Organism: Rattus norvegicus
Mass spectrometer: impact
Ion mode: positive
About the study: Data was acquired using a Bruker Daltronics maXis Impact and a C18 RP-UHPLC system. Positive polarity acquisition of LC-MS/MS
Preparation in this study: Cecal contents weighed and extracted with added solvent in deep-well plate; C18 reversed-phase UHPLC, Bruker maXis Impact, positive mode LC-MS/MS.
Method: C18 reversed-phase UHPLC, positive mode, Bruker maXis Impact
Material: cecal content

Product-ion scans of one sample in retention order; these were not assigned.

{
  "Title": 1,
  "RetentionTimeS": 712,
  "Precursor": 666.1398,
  "mz": [621.4158,563.3759,505.3371,496.3279,495.2657,447.2894,438.2885,409.2687,389.2509,117.0901],
  "intensity": [94,72,74,79,80,75,100,74,99,73]
}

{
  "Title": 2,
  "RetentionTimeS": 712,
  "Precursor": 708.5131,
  "mz": [665.4627,664.4582,663.4547,608.3967,607.3923,552.3321,551.3285,496.2682,495.2657,439.2014],
  "intensity": [15,50,90,41,100,35,90,19,60,9]
}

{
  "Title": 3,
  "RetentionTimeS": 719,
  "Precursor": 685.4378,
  "mz": [685.4386,679.4652,667.7884,667.4587,563.3810,554.3712,467.3116,371.2375,175.1324,158.9650],
  "intensity": [100,7,7,13,8,8,9,9,10,9]
}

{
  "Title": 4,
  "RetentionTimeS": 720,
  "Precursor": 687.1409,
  "mz": [687.1396,685.4351,679.4665,668.1270,667.7872,667.4515,467.3152,447.2927,409.2670,158.9646],
  "intensity": [100,55,6,12,21,17,7,10,6,6]
}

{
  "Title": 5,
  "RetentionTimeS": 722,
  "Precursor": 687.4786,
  "mz": [687.4742,685.4369,667.7854,667.4569,505.3368,447.2924,409.7683,389.2485,380.2459,117.0903],
  "intensity": [100,36,15,22,12,11,10,15,9,12]
}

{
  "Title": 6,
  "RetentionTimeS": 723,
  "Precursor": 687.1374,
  "mz": [687.1404,685.4341,679.4625,667.7903,563.3818,505.3368,467.8096,447.2936,409.2663,389.2522],
  "intensity": [100,11,7,9,6,6,5,7,5,6]
}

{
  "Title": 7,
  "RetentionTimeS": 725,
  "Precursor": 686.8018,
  "mz": [686.8043,621.4181,563.3802,505.3367,467.3051,447.2922,389.2525,226.9486,117.0894,87.0438],
  "intensity": [100,9,6,6,7,6,8,7,7,6]
}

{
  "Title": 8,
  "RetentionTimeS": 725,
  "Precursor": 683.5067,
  "mz": [681.4662,681.2092,679.4617,621.4178,563.3768,496.3365,467.3102,447.2952,389.2542,157.1028],
  "intensity": [93,76,85,83,92,69,92,81,71,100]
}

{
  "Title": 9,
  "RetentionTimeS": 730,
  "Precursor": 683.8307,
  "mz": [679.4622,621.4131,563.3735,505.3316,467.3122,447.2930,438.2923,389.2497,226.9495,175.1333],
  "intensity": [68,100,72,78,64,100,82,63,64,78]
}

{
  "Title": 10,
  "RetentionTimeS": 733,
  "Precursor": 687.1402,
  "mz": [687.1388,679.4562,621.4208,563.3738,505.3330,467.3064,447.2909,438.2865,409.2693,117.0904],
  "intensity": [100,6,6,5,5,5,7,6,6,5]
}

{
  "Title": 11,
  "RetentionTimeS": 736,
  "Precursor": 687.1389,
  "mz": [687.1407,679.4599,621.4197,525.3526,505.3328,496.3327,447.2931,438.2885,409.2676,117.0896],
  "intensity": [100,6,5,5,5,5,7,5,5,5]
}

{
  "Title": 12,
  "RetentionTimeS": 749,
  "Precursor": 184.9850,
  "mz": [136.9519,131.9734,126.9669,118.9671,118.9420,117.9783,116.9713,115.9801,113.9628,97.9689],
  "intensity": [22,39,19,27,20,23,100,13,62,64]
}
